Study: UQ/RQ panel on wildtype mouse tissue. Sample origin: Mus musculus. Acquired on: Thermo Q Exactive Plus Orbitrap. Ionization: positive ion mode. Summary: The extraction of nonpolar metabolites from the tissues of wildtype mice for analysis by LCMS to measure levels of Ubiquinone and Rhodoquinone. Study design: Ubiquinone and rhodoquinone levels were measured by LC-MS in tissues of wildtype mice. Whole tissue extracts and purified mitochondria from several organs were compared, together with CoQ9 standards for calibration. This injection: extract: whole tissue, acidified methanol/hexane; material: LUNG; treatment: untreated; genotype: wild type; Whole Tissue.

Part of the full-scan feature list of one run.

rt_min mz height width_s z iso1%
8.03 906.261 8.6e4 13 - -
8.03 907.263 7.9e4 13 - -
8.06 773.439 6.6e4 26 - -
8.33 773.440 7.7e4 9 - -
8.38 773.446 4.7e4 2 - -
8.78 907.676 7.0e4 134 1 54
8.78 884.686 4.9e4 243 - -
8.82 883.680 7.1e4 144 - -
8.82 773.435 7.0e4 2 - -
8.82 933.694 4.9e4 146 - -
8.87 773.442 6.5e4 6 - -
8.96 615.586 5.7e4 22 - -
9.12 773.435 6.0e4 11 - -
9.15 615.572 5.7e4 2 - -
9.15 773.446 5.4e4 4 - -
9.22 773.446 5.4e4 2 - -
9.33 773.435 5.3e4 6 - -
9.41 773.436 5.0e4 4 - -
9.49 773.434 5.6e4 1 - -
9.53 773.445 5.1e4 4 - -
9.55 615.572 6.0e4 2 - -
9.57 773.446 5.3e4 4 - -
9.62 773.435 4.8e4 2 - -
9.65 773.437 5.9e4 4 - -
9.69 615.574 6.4e4 2 - -
9.71 835.478 8.9e4 4 - -
9.71 809.471 7.2e4 3 1 76
9.71 738.509 7.0e4 7 1 47
9.71 804.593 6.5e4 8 1 60
9.71 793.561 5.8e4 7 - -
9.71 774.551 5.6e4 1 1 64
9.71 820.594 5.2e4 6 1 49
9.71 778.577 8.4e5 7 1 49
9.71 752.561 7.4e5 8 1 48
9.71 776.561 3.0e5 7 1 51
9.71 768.557 2.3e5 9 - -
9.71 794.571 1.5e5 7 1 54
9.71 785.467 4.7e4 3 - -
9.71 853.495 4.7e4 4 1 68
9.71 836.481 5.5e4 2 1 48
9.76 702.545 4.7e5 9 - -
9.76 728.561 4.5e5 9 1 48
9.76 780.583 2.2e5 9 1 37
9.76 770.571 3.3e5 8 1 46
9.76 754.574 2.9e5 9 1 39
9.76 744.556 2.2e5 9 1 44
9.76 788.635 9.8e4 9 1 44
9.76 704.552 8.9e4 10 1 32
9.76 798.597 7.3e4 10 - -
9.76 772.551 5.7e4 6 - -
9.76 760.591 7.7e4 10 - -
9.77 796.587 5.4e5 9 1 49
9.77 703.548 2.2e5 10 - -
9.77 730.559 1.1e5 11 - -
9.77 769.560 1.1e5 8 - -
9.77 718.540 8.1e4 10 1 45
9.77 786.612 7.5e4 9 - -
9.77 944.485 5.2e4 4 - -
9.77 722.511 6.4e4 49 - -
9.82 629.548 5.7e4 16 - -
9.84 941.486 5.5e4 11 - -
10.02 909.547 8.6e4 5 1 53
10.02 800.557 4.9e4 6 - -
10.03 786.488 5.5e4 3 1 43
10.04 818.580 5.3e4 14 - -
10.15 764.524 3.3e5 48 1 47
10.29 790.546 2.0e5 52 - -
10.30 791.550 1.1e5 50 - -
10.53 740.524 2.1e5 44 1 48
10.77 770.558 5.6e4 3 - -
10.80 770.579 5.9e4 1 - -
10.93 770.579 5.1e4 7 - -
11.36 680.482 1.0e5 1 1 46
11.36 641.368 8.8e4 1 - -
11.36 685.393 7.2e4 0 - -
11.36 729.420 5.2e4 1 1 35
11.37 663.455 5.1e5 1 1 47
11.37 708.515 5.9e4 1 1 49
